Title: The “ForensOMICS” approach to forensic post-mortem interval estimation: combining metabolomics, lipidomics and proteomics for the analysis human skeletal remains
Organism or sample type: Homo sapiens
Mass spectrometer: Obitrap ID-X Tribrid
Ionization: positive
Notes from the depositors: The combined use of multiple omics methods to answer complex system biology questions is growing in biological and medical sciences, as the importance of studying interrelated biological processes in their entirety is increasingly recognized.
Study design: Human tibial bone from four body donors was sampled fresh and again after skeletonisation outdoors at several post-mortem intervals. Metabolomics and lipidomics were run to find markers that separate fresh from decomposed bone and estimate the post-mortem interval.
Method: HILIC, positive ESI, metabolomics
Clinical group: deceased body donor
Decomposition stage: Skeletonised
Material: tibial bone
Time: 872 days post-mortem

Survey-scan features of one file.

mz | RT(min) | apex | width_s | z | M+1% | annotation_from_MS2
337.2348 | 1.84 | 2.9e6 | 6 | - | - |
395.3629 | 1.84 | 2.9e6 | 3 | 1 | 38 |
570.4564 | 1.84 | 2.7e6 | 5 | 1 | 27 |
614.4825 | 1.84 | 2.4e6 | 3 | 1 | 29 |
380.3159 | 1.84 | 2.4e6 | 7 | - | - |
556.4410 | 1.84 | 2.2e6 | 5 | - | - |
470.3833 | 1.84 | 1.8e6 | 7 | 1 | 29 |
304.1900 | 1.84 | 1.6e6 | 3 | - | - |
512.4148 | 1.84 | 1.6e6 | 5 | - | - |
658.5098 | 1.84 | 1.6e6 | 4 | 1 | 27 |
275.2000 | 1.84 | 1.6e6 | 15 | - | - | C18H27O2+
600.4672 | 1.84 | 1.5e6 | 3 | 1 | 33 |
451.3413 | 1.84 | 1.5e6 | 8 | - | - |
258.0941 | 1.84 | 1.5e6 | 2 | - | - |
324.2526 | 1.84 | 1.5e6 | 5 | - | - |
286.2370 | 1.84 | 1.2e6 | 5 | - | - |
467.3361 | 1.84 | 1.2e6 | 7 | 1 | 27 |
307.2372 | 1.84 | 1.1e6 | 5 | - | - |
326.2683 | 1.84 | 1.1e6 | 7 | - | - | C19H36NO3+
366.3002 | 1.84 | 1.0e6 | 5 | - | - |
688.5192 | 1.84 | 9.4e5 | 5 | 1 | 49 |
428.3002 | 1.84 | 9.1e5 | 7 | - | - |
269.2105 | 1.84 | 8.5e5 | 11 | - | - |
303.2312 | 1.84 | 8.4e5 | 14 | - | - |
356.2791 | 1.84 | 8.4e5 | 7 | - | - |
804.4877 | 1.84 | 8.1e5 | 4 | - | - |
358.2950 | 1.84 | 8.0e5 | 6 | - | - |
484.3627 | 1.84 | 7.4e5 | 11 | - | - |
477.3571 | 1.84 | 7.1e5 | 4 | - | - |
350.2321 | 1.84 | 7.0e5 | 6 | - | - |
329.2473 | 1.84 | 6.9e5 | 8 | - | - |
760.4614 | 1.84 | 6.9e5 | 4 | 1 | 46 |
456.3681 | 1.84 | 6.6e5 | 10 | - | - |
444.3319 | 1.84 | 6.5e5 | 8 | - | - |
876.6598 | 1.85 | 8.5e6 | 5 | 1 | 46 |
702.5347 | 1.85 | 1.6e6 | 5 | 1 | 40 |
426.3212 | 1.85 | 1.4e6 | 6 | - | - |
922.6920 | 1.85 | 1.4e6 | 5 | 1 | 26 |
414.3211 | 1.85 | 1.0e6 | 8 | - | - |
430.3311 | 1.85 | 8.7e5 | 4 | 1 | 42 |
328.2476 | 1.85 | 7.9e5 | 14 | - | - |
345.2433 | 1.85 | 7.3e5 | 7 | - | - |
892.5400 | 1.85 | 6.9e5 | 4 | - | - |
346.2584 | 1.85 | 6.8e5 | 8 | - | - |
327.2313 | 1.85 | 6.7e5 | 7 | - | - |
505.3892 | 1.86 | 8.5e6 | 5 | 2 | 54 |
483.3760 | 1.86 | 3.6e6 | 5 | 2 | 56 |
528.9065 | 1.86 | 7.5e5 | 5 | - | - |
307.1896 | 1.86 | 6.9e5 | 7 | - | - |
920.6862 | 1.88 | 7.7e6 | 5 | 1 | 54 |
964.7125 | 1.88 | 7.0e6 | 5 | 1 | 53 |
469.3598 | 1.88 | 1.9e6 | 5 | 2 | 64 |
506.3917 | 1.88 | 1.7e6 | 5 | 2 | 34 |
226.1433 | 1.88 | 1.1e6 | 6 | - | - |
746.5614 | 1.88 | 1.0e6 | 3 | - | - |
455.3363 | 1.88 | 8.2e5 | 10 | - | - |
848.5131 | 1.88 | 7.5e5 | 5 | - | - |
571.4279 | 1.88 | 1.7e7 | 7 | - | - |
549.4150 | 1.88 | 1.7e7 | 7 | 2 | 56 |
527.4018 | 1.88 | 1.2e7 | 6 | 2 | 54 |
299.2574 | 1.88 | 8.1e6 | 7 | 1 | 19 | C18H35O3+
513.3862 | 1.88 | 7.7e6 | 7 | 2 | 52 |
491.3735 | 1.88 | 6.0e6 | 7 | 2 | 54 |
535.9010 | 1.88 | 5.3e6 | 7 | - | - |
263.2364 | 1.88 | 2.9e6 | 7 | 1 | 16 | C18H31O+
317.2680 | 1.88 | 2.5e6 | 6 | 1 | 18 |
449.3258 | 1.88 | 2.3e6 | 7 | - | - | C27H45O5+
412.3057 | 1.88 | 2.2e6 | 6 | - | - | C23H42NO5+
314.2317 | 1.88 | 1.3e6 | 7 | 1 | 16 |
572.9323 | 1.88 | 1.2e6 | 7 | - | - |
272.2214 | 1.88 | 1.1e6 | 6 | - | - |
428.3155 | 1.88 | 8.3e5 | 4 | - | - |
402.3001 | 1.88 | 8.1e5 | 2 | - | - |
282.2057 | 1.88 | 7.3e5 | 8 | - | - |
540.9020 | 1.88 | 7.2e5 | 7 | - | - |
656.3996 | 1.88 | 7.1e5 | 5 | - | - |
339.2521 | 1.88 | 7.1e5 | 9 | - | - |
496.8757 | 1.88 | 6.6e5 | 5 | - | - |
229.1429 | 1.90 | 1.0e6 | 7 | - | - |
345.2269 | 1.90 | 7.3e5 | 7 | - | - |
394.3315 | 1.92 | 8.2e5 | 4 | - | - |
615.4540 | 1.93 | 3.7e7 | 3 | 2 | 61 |
593.4410 | 1.93 | 2.9e7 | 6 | 2 | 62 |
557.4122 | 1.93 | 1.5e7 | 6 | 2 | 54 |
571.9296 | 1.93 | 1.1e7 | 8 | 2 | 41 |
258.2058 | 1.93 | 1.0e7 | 6 | 1 | 10 | C14H28NO3+
535.3993 | 1.93 | 1.0e7 | 7 | 1 | 16 |
791.5585 | 1.93 | 6.4e6 | 3 | 2 | 88 |
311.2211 | 1.93 | 5.2e6 | 12 | 1 | 17 | C18H31O4+
733.5168 | 1.93 | 5.0e6 | 3 | 1 | 36 |
813.5716 | 1.93 | 3.9e6 | 3 | 2 | 97 |
770.5485 | 1.93 | 3.8e6 | 2 | - | - |
240.1953 | 1.93 | 3.7e6 | 6 | 1 | 13 |
755.5297 | 1.93 | 3.4e6 | 4 | 2 | 91 |
835.5847 | 1.93 | 2.6e6 | 3 | 2 | 92 |
291.1949 | 1.93 | 2.5e6 | 11 | - | - | C18H27O3+
309.2054 | 1.93 | 2.4e6 | 13 | 1 | 24 |
777.5426 | 1.93 | 2.3e6 | 4 | 1 | 31 |
324.2164 | 1.93 | 1.9e6 | 8 | 1 | 22 | C18H30NO4+
329.2317 | 1.93 | 1.6e6 | 8 | - | - | C18H33O5+
354.2635 | 1.93 | 1.5e6 | 7 | 1 | 20 | C20H36NO4+
362.2535 | 1.93 | 1.4e6 | 8 | - | - |
749.0371 | 1.93 | 1.4e6 | 3 | - | - |
410.2899 | 1.93 | 1.4e6 | 9 | 1 | 26 |
392.3162 | 1.93 | 1.3e6 | 3 | - | - |
310.2372 | 1.93 | 1.2e6 | 7 | - | - |
533.7170 | 1.93 | 1.2e6 | 4 | - | - |
340.2479 | 1.93 | 1.2e6 | 10 | 1 | 29 | C19H34NO4+
771.0500 | 1.93 | 1.2e6 | 4 | - | - |
292.1900 | 1.93 | 1.2e6 | 6 | 1 | 23 | C17H26NO3+
378.3004 | 1.93 | 1.0e6 | 11 | - | - |
744.4514 | 1.93 | 1.0e6 | 2 | 1 | 54 |
301.2158 | 1.93 | 1.0e6 | 9 | - | - |
788.4779 | 1.93 | 1.0e6 | 4 | 1 | 56 |
398.2900 | 1.93 | 1.0e6 | 8 | - | - |
700.4257 | 1.93 | 9.4e5 | 5 | 1 | 50 |
832.5041 | 1.93 | 9.1e5 | 5 | 1 | 59 |
584.4299 | 1.93 | 8.4e5 | 3 | 2 | 52 |
507.3674 | 1.93 | 7.6e5 | 9 | - | - |
361.2383 | 1.93 | 7.2e5 | 14 | - | - |
394.2952 | 1.93 | 6.9e5 | 3 | - | - |
332.2789 | 1.93 | 6.8e5 | 6 | - | - |
534.3854 | 1.93 | 6.7e5 | 4 | - | - |
637.4672 | 1.94 | 3.4e7 | 4 | 2 | 69 |
579.4254 | 1.94 | 1.4e7 | 4 | 2 | 67 |
313.2367 | 1.94 | 1.4e7 | 7 | 1 | 22 | C18H33O4+
601.4384 | 1.94 | 1.4e7 | 5 | 2 | 59 |
173.4601 | 1.94 | 1.6e6 | 2 | - | - |
548.3926 | 1.94 | 1.5e6 | 6 | 3 | 111 |
563.0676 | 1.94 | 1.4e6 | 4 | 3 | 101 |
483.3311 | 1.94 | 1.2e6 | 9 | 1 | 28 |
857.5970 | 1.94 | 8.6e5 | 4 | - | - |
578.0776 | 1.95 | 1.1e6 | 6 | 3 | 56 |
659.4803 | 1.97 | 2.4e7 | 6 | 2 | 73 |
799.5556 | 1.97 | 8.0e5 | 5 | 1 | 48 |
366.3003 | 1.97 | 6.5e5 | 5 | 1 | 28 |
681.4931 | 1.98 | 2.8e7 | 6 | 2 | 75 |
623.4513 | 1.98 | 1.4e7 | 6 | 2 | 63 |
244.1902 | 1.98 | 4.3e6 | 6 | 1 | 13 | C13H26NO3+
226.1797 | 1.98 | 1.9e6 | 7 | 1 | 14 |
448.3419 | 1.98 | 9.3e5 | 3 | 1 | 33 | C27H46NO4+
703.5063 | 1.99 | 2.3e7 | 5 | 2 | 83 |
645.4646 | 1.99 | 1.4e7 | 5 | 2 | 71 |
518.3679 | 1.99 | 1.4e6 | 9 | - | - | C27H52NO8+
592.4189 | 1.99 | 8.6e5 | 6 | - | - |
288.2164 | 2.00 | 8.8e5 | 4 | - | - | C15H30NO4+
428.3157 | 2.01 | 8.7e5 | 4 | 1 | 32 | C27H41NO3 [M+H]+
309.2250 | 2.01 | 8.5e5 | 6 | - | - |
426.3002 | 2.01 | 7.9e5 | 5 | - | - | C27H39NO3 [M+H]+
725.5194 | 2.02 | 2.3e7 | 5 | 2 | 77 |
667.4777 | 2.02 | 1.3e7 | 5 | 2 | 70 |
325.2731 | 2.02 | 7.4e5 | 8 | - | - |
372.2382 | 2.02 | 9.5e5 | 8 | 1 | 32 |
747.5325 | 2.03 | 2.6e7 | 4 | 2 | 84 |
689.4906 | 2.03 | 1.5e7 | 4 | 2 | 69 |
308.2214 | 2.03 | 4.1e6 | 8 | - | - | C18H30NO3+
519.0413 | 2.03 | 1.1e6 | 6 | 3 | 118 |
316.2473 | 2.03 | 9.6e5 | 7 | - | - |
769.5452 | 2.04 | 2.9e7 | 4 | 2 | 81 |
711.5038 | 2.04 | 1.9e7 | 3 | 2 | 74 |
792.0601 | 2.04 | 1.6e7 | 5 | 2 | 54 |
331.2473 | 2.04 | 2.4e6 | 13 | - | - |
296.2214 | 2.04 | 2.1e6 | 4 | 1 | 14 |
660.5038 | 2.04 | 1.8e6 | 4 | 1 | 29 |
230.1746 | 2.04 | 1.7e6 | 5 | - | - | C12H24NO3+
213.1481 | 2.04 | 1.4e6 | 5 | - | - | C12H21O3+
643.4769 | 2.04 | 1.2e6 | 5 | - | - |
625.4652 | 2.04 | 1.1e6 | 14 | - | - |
326.3775 | 2.04 | 1.1e6 | 6 | 1 | 20 |
212.1640 | 2.04 | 1.1e6 | 5 | - | - |
345.2091 | 2.04 | 8.9e5 | 10 | - | - |
400.2845 | 2.04 | 7.2e5 | 4 | 1 | 44 |
733.5169 | 2.05 | 1.6e7 | 5 | 2 | 68 |
533.7171 | 2.06 | 7.1e6 | 4 | 3 | 82 |
548.3924 | 2.07 | 1.1e7 | 4 | 3 | 87 |
353.2298 | 2.07 | 4.3e6 | 9 | 1 | 19 |
241.1793 | 2.07 | 8.4e5 | 5 | - | - | C14H25O3+
813.5715 | 2.08 | 1.9e7 | 3 | 2 | 88 |
791.5584 | 2.08 | 1.8e7 | 5 | - | - |
755.5298 | 2.08 | 1.8e7 | 4 | 2 | 84 |
835.5847 | 2.08 | 1.4e7 | 4 | 2 | 92 |
777.5431 | 2.08 | 1.4e7 | 4 | 2 | 87 |
563.0676 | 2.08 | 1.2e7 | 4 | 3 | 86 |
290.2109 | 2.08 | 2.5e6 | 5 | 1 | 26 |
352.2843 | 2.08 | 1.2e6 | 6 | 1 | 24 | C21H38NO3+
173.4610 | 2.08 | 1.1e6 | 7 | - | - |
735.5228 | 2.08 | 9.6e5 | 2 | - | - |
376.3060 | 2.08 | 7.5e5 | 5 | - | - |
350.2686 | 2.08 | 7.2e5 | 3 | - | - |
338.2318 | 2.08 | 7.0e5 | 7 | - | - |
719.5008 | 2.08 | 6.6e5 | 3 | - | - |
524.3733 | 2.09 | 4.3e6 | 3 | 3 | 78 |
239.1636 | 2.09 | 7.2e5 | 5 | - | - |
509.6981 | 2.09 | 7.1e5 | 4 | 3 | 74 |
577.7431 | 2.10 | 8.3e6 | 5 | 3 | 103 |
539.0488 | 2.10 | 5.5e6 | 4 | 3 | 87 |
306.2058 | 2.11 | 6.5e6 | 4 | 1 | 16 | C18H28NO3+
256.1902 | 2.11 | 1.0e6 | 3 | - | - |
333.2630 | 2.12 | 3.9e7 | 4 | 1 | 21 | C18H37O5+
315.2524 | 2.12 | 2.7e7 | 5 | 1 | 19 |
879.6111 | 2.12 | 1.1e7 | 2 | 2 | 88 |
857.5976 | 2.12 | 1.0e7 | 4 | 2 | 89 |
799.5563 | 2.12 | 9.4e6 | 4 | 2 | 90 |
821.5697 | 2.12 | 9.2e6 | 2 | 2 | 100 |
901.6244 | 2.12 | 8.9e6 | 2 | 2 | 94 |
843.5825 | 2.12 | 8.6e6 | 2 | 2 | 87 |
607.0942 | 2.12 | 8.2e6 | 3 | 3 | 104 |
592.4186 | 2.12 | 8.2e6 | 4 | 3 | 116 |
553.7242 | 2.12 | 6.9e6 | 3 | 3 | 75 |
568.3995 | 2.12 | 6.1e6 | 3 | 3 | 84 |
923.6368 | 2.12 | 5.5e6 | 5 | 2 | 85 |
865.5951 | 2.12 | 5.3e6 | 5 | 2 | 84 |
310.2372 | 2.12 | 3.6e6 | 3 | 1 | 19 | C18H32NO3+
462.3213 | 2.12 | 3.6e6 | 3 | 1 | 25 | C27H44NO5+
278.2110 | 2.12 | 2.9e6 | 3 | 1 | 19 |
294.2058 | 2.12 | 1.1e6 | 4 | - | - |
343.2112 | 2.12 | 7.4e5 | 5 | - | - |
323.2323 | 2.12 | 7.3e5 | 5 | - | - |
297.2419 | 2.13 | 6.2e7 | 5 | 1 | 20 | C18H33O3+
279.2313 | 2.13 | 3.4e7 | 5 | 1 | 20 | C18H31O2+
355.2454 | 2.13 | 5.3e6 | 5 | 1 | 17 | C18H36NaO5+
665.5189 | 2.13 | 5.0e6 | 3 | 1 | 38 |
583.0747 | 2.13 | 3.9e6 | 5 | 3 | 108 |
216.1590 | 2.13 | 8.4e5 | 3 | - | - |
687.5006 | 2.13 | 7.2e5 | 5 | - | - |
448.3056 | 2.13 | 6.7e5 | 3 | - | - |
621.7693 | 2.14 | 5.7e6 | 3 | 3 | 92 |
597.7500 | 2.14 | 3.7e6 | 5 | 3 | 95 |
887.6078 | 2.14 | 2.7e6 | 5 | 1 | 59 |
261.2208 | 2.14 | 1.7e6 | 4 | - | - |
370.2588 | 2.14 | 9.9e5 | 7 | - | - |
358.2585 | 2.14 | 8.4e5 | 5 | - | - |
464.3363 | 2.14 | 6.9e5 | 4 | - | - |
636.4446 | 2.15 | 5.2e6 | 4 | 3 | 81 |
612.4251 | 2.15 | 3.2e6 | 3 | 3 | 70 |
945.6495 | 2.15 | 2.3e6 | 5 | 2 | 111 |
264.1953 | 2.15 | 2.1e6 | 3 | 1 | 15 | C16H26NO2+
338.2683 | 2.15 | 9.9e5 | 3 | - | - |
336.2527 | 2.15 | 9.1e5 | 4 | - | - |
498.3418 | 2.15 | 6.8e5 | 5 | - | - |
222.1484 | 2.16 | 5.1e6 | 3 | 1 | 15 | C13H20NO2+
651.1199 | 2.16 | 2.8e6 | 3 | 3 | 108 |
663.5028 | 2.16 | 1.6e6 | 5 | 1 | 44 |
352.2480 | 2.16 | 9.3e5 | 5 | - | - |
308.2213 | 2.17 | 1.4e7 | 3 | 1 | 17 |
292.2265 | 2.17 | 1.3e7 | 3 | 1 | 23 | C18H30NO2+
293.2106 | 2.17 | 5.5e6 | 7 | 1 | 18 | C18H29O3+
195.1376 | 2.17 | 3.8e6 | 4 | 1 | 10 | C12H19O2+
213.1481 | 2.17 | 3.2e6 | 3 | 1 | 14 | C12H21O3+
330.2632 | 2.17 | 2.3e6 | 4 | 1 | 18 |
909.6202 | 2.17 | 2.3e6 | 3 | 2 | 96 |
888.1097 | 2.17 | 2.3e6 | 6 | 2 | 71 |
661.4870 | 2.17 | 2.3e6 | 2 | 1 | 41 |
665.7953 | 2.17 | 2.2e6 | 3 | 3 | 137 |
208.1327 | 2.17 | 2.2e6 | 4 | - | - |
319.2262 | 2.17 | 2.0e6 | 5 | 1 | 19 | C20H31O3+
967.6625 | 2.17 | 2.0e6 | 4 | 2 | 103 |
627.1006 | 2.17 | 1.9e6 | 5 | 3 | 122 |
989.6749 | 2.17 | 1.8e6 | 3 | 2 | 98 |
250.1796 | 2.17 | 1.8e6 | 3 | - | - |
931.6331 | 2.17 | 1.7e6 | 3 | 2 | 109 |
290.2108 | 2.17 | 1.6e6 | 3 | - | - |
337.2367 | 2.17 | 1.6e6 | 5 | 1 | 22 |
680.4709 | 2.17 | 1.4e6 | 5 | 3 | 132 |
953.6467 | 2.17 | 1.4e6 | 2 | 2 | 103 |
329.2316 | 2.17 | 1.3e6 | 5 | - | - |
641.7761 | 2.17 | 1.3e6 | 5 | 3 | 112 |
300.2163 | 2.17 | 1.1e6 | 3 | - | - |
330.2267 | 2.17 | 1.1e6 | 4 | - | - |
301.2156 | 2.17 | 1.1e6 | 5 | - | - |
314.2401 | 2.17 | 9.9e5 | 5 | - | - |
211.1324 | 2.17 | 9.8e5 | 5 | - | - |
372.2745 | 2.17 | 9.6e5 | 6 | - | - |
363.2531 | 2.17 | 9.3e5 | 11 | - | - |
322.2006 | 2.17 | 9.2e5 | 5 | - | - |
340.2114 | 2.17 | 8.9e5 | 5 | - | - |
312.2246 | 2.17 | 8.6e5 | 7 | - | - |
433.2805 | 2.17 | 8.3e5 | 4 | 1 | 31 |
317.2106 | 2.17 | 7.6e5 | 5 | - | - |
342.2272 | 2.17 | 7.4e5 | 5 | - | - |
640.4769 | 2.17 | 7.1e5 | 4 | 1 | 50 |
377.2338 | 2.17 | 6.7e5 | 11 | - | - |
363.2196 | 2.17 | 6.6e5 | 9 | - | - |
286.2006 | 2.17 | 6.4e5 | 5 | - | - |
348.2740 | 2.18 | 3.3e7 | 4 | 1 | 20 |
295.2262 | 2.18 | 1.6e7 | 5 | 1 | 20 | C18H31O3+
155.1063 | 2.18 | 5.2e6 | 4 | 1 | 10 | C9H15O2+
173.1168 | 2.18 | 4.9e6 | 4 | 1 | 12 |
326.2319 | 2.18 | 3.9e6 | 3 | 1 | 21 |
275.2000 | 2.18 | 2.0e6 | 6 | 1 | 22 |
109.1009 | 2.18 | 1.6e6 | 4 | - | - |
327.2159 | 2.18 | 1.5e6 | 6 | 1 | 24 |
356.2429 | 2.18 | 1.4e6 | 5 | 1 | 38 |
345.2269 | 2.18 | 1.1e6 | 5 | - | - |
173.4585 | 2.18 | 9.4e5 | 7 | - | - |
620.4505 | 2.18 | 8.6e5 | 5 | - | - |
288.1952 | 2.18 | 8.4e5 | 3 | - | - |
255.1586 | 2.18 | 8.1e5 | 4 | - | - |
267.1948 | 2.18 | 7.2e5 | 4 | - | - |
316.2110 | 2.18 | 7.0e5 | 3 | - | - |
373.2584 | 2.18 | 7.0e5 | 5 | - | - |
188.1277 | 2.18 | 6.7e5 | 3 | - | - |
285.2055 | 2.18 | 6.5e5 | 5 | - | - |
302.2319 | 2.19 | 1.2e6 | 4 | - | - |
402.2847 | 2.20 | 2.6e6 | 4 | 1 | 23 |
335.2210 | 2.20 | 2.5e6 | 6 | - | - |
346.2584 | 2.20 | 1.7e6 | 4 | 1 | 36 |
184.1328 | 2.20 | 1.4e6 | 7 | - | - |
278.2191 | 2.20 | 1.3e6 | 5 | - | - |
236.1640 | 2.20 | 1.2e6 | 5 | 1 | 23 |
379.2498 | 2.20 | 7.5e5 | 7 | - | - |
179.1426 | 2.20 | 7.1e5 | 7 | - | - |
683.4691 | 2.20 | 6.9e5 | 3 | 1 | 32 |
235.1687 | 2.20 | 6.7e5 | 5 | - | - |
326.3775 | 2.21 | 1.2e7 | 3 | 1 | 24 |
353.2300 | 2.21 | 4.4e6 | 5 | 1 | 17 |
309.2054 | 2.21 | 2.5e6 | 10 | 1 | 20 |
289.1541 | 2.21 | 1.8e6 | 3 | 1 | 15 |
656.4514 | 2.21 | 1.4e6 | 4 | 3 | 96 |
695.1457 | 2.21 | 1.3e6 | 5 | 3 | 129 |
351.2149 | 2.21 | 1.2e6 | 7 | - | - |
340.2478 | 2.21 | 1.0e6 | 5 | - | - |
393.2254 | 2.21 | 9.3e5 | 7 | - | - |
388.2694 | 2.21 | 8.3e5 | 6 | - | - |
258.1694 | 2.21 | 7.5e5 | 5 | - | - |
278.1745 | 2.21 | 6.9e5 | 4 | - | - |
392.3160 | 2.21 | 6.8e5 | 5 | - | - |
570.4507 | 2.22 | 3.4e6 | 4 | 1 | 40 |
332.3306 | 2.22 | 1.4e6 | 2 | 1 | 28 |
709.8216 | 2.22 | 1.0e6 | 5 | 3 | 99 |
671.1271 | 2.22 | 9.2e5 | 5 | 3 | 121 |
975.6606 | 2.22 | 8.6e5 | 3 | 2 | 104 |
500.3576 | 2.22 | 6.9e5 | 3 | 1 | 22 |
997.6732 | 2.22 | 6.6e5 | 2 | 2 | 98 |
568.4349 | 2.22 | 6.5e5 | 6 | 1 | 48 |
324.2164 | 2.22 | 2.0e7 | 4 | 1 | 19 | C18H30NO4+
304.2993 | 2.22 | 2.4e6 | 4 | 1 | 25 |
572.4662 | 2.25 | 7.4e6 | 6 | 1 | 37 |
226.1434 | 2.26 | 4.9e6 | 5 | 1 | 13 | C12H20NO3+
544.4352 | 2.26 | 3.2e6 | 5 | 1 | 36 |
227.1274 | 2.26 | 2.3e6 | 4 | 1 | 13 | C12H19O4+
574.4810 | 2.26 | 1.9e6 | 4 | 1 | 37 |
191.1063 | 2.26 | 1.8e6 | 4 | 1 | 13 | C12H15O2+
367.2094 | 2.26 | 1.4e6 | 10 | 1 | 19 |
369.2255 | 2.26 | 9.3e5 | 28 | - | - |
542.4196 | 2.26 | 7.3e5 | 4 | 1 | 40 |
228.1589 | 2.26 | 6.5e5 | 4 | - | - |
244.1539 | 2.27 | 3.2e6 | 5 | 1 | 13 | C12H22NO4+
209.1168 | 2.27 | 1.8e6 | 4 | 1 | 13 | C12H17O3+
256.2994 | 2.27 | 1.0e6 | 4 | 1 | 20 | C17H38N [M]+
181.1219 | 2.27 | 8.7e5 | 4 | - | - |
266.1358 | 2.28 | 3.1e6 | 4 | 1 | 10 |
588.4610 | 2.29 | 3.1e6 | 5 | 1 | 42 | C36H62NO5+
412.3785 | 2.29 | 1.1e6 | 3 | 1 | 24 |
590.4759 | 2.29 | 1.0e6 | 4 | 1 | 41 |
368.2432 | 2.29 | 6.6e5 | 5 | 1 | 17 |
396.3471 | 2.30 | 3.0e6 | 7 | 1 | 26 |
586.4455 | 2.30 | 2.9e6 | 5 | 1 | 42 |
546.4500 | 2.30 | 1.0e6 | 3 | 1 | 29 |
130.1587 | 2.30 | 6.9e5 | 15 | - | - |
257.1742 | 2.30 | 6.8e5 | 9 | - | - |
637.4672 | 2.30 | 6.6e5 | 21 | - | - |
448.3418 | 2.33 | 8.0e5 | 5 | 1 | 32 |
336.2528 | 2.35 | 7.9e5 | 4 | 1 | 25 | C20H34NO3+
382.3317 | 2.36 | 9.8e5 | 11 | - | - |
362.3051 | 2.36 | 7.1e5 | 5 | 1 | 30 |
347.2426 | 2.36 | 6.7e5 | 16 | 1 | 15 | C18H35O6+
434.3261 | 2.37 | 2.0e6 | 4 | 1 | 28 | C26H44NO4+
297.1667 | 2.37 | 9.6e5 | 8 | 1 | 18 | C14H26NaO5+
239.1637 | 2.37 | 7.3e5 | 9 | 1 | 15 | C14H23O3+
258.1695 | 2.37 | 6.8e5 | 5 | 1 | 12 | C13H24NO4+
275.1848 | 2.37 | 6.7e5 | 8 | 1 | 14 | C14H27O5+
398.2899 | 2.37 | 6.6e5 | 9 | 1 | 24 |
226.1433 | 2.38 | 4.3e6 | 5 | - | - | C12H20NO3+
170.1172 | 2.38 | 4.2e6 | 4 | 1 | 11 | C9H16NO2+
210.1097 | 2.38 | 7.6e5 | 5 | - | - |
368.3160 | 2.38 | 6.9e5 | 9 | 1 | 26 |
230.2474 | 2.38 | 6.8e5 | 4 | 1 | 14 |
604.4560 | 2.39 | 4.3e6 | 5 | 1 | 40 | C36H62NO6+
220.1328 | 2.42 | 8.1e5 | 5 | 1 | 14 | C13H18NO2+
602.4404 | 2.45 | 1.2e6 | 9 | 1 | 38 |
189.0940 | 2.45 | 7.2e5 | 5 | 1 | 11 | C9H17O2S+
325.2196 | 2.46 | 1.0e6 | 8 | 1 | 12 |
308.2213 | 2.49 | 8.0e7 | 4 | 1 | 19 | C18H30NO3+
324.2163 | 2.49 | 5.3e6 | 7 | - | - | C18H30NO4+
306.2059 | 2.50 | 1.3e6 | 8 | 1 | 20 | C18H28NO3+
180.1015 | 2.50 | 9.0e5 | 5 | 1 | 13 | C10H14NO2+
126.0546 | 2.53 | 7.1e5 | 4 | - | - | C6H8NO2+
396.2410 | 2.57 | 9.1e5 | 4 | 1 | 21 |
311.2210 | 2.60 | 3.6e6 | 4 | 1 | 18 | C18H31O4+
349.2582 | 2.60 | 1.5e6 | 3 | 1 | 18 | C18H37O6+
275.2000 | 2.60 | 1.3e6 | 5 | 1 | 18 | C18H27O2+
364.2690 | 2.60 | 1.1e6 | 4 | - | - | C18H38NO6+
386.2361 | 2.60 | 1.1e6 | 3 | 1 | 33 |
329.2316 | 2.60 | 8.6e5 | 4 | 1 | 20 |
428.3730 | 2.60 | 8.6e5 | 3 | 1 | 27 | C25H50NO4+
463.2548 | 2.60 | 7.7e5 | 4 | 1 | 31 |
205.0967 | 2.60 | 7.1e5 | 3 | - | - | C11H13N2O2+
347.2425 | 2.60 | 7.1e5 | 4 | - | - |
291.1949 | 2.60 | 6.8e5 | 5 | - | - |
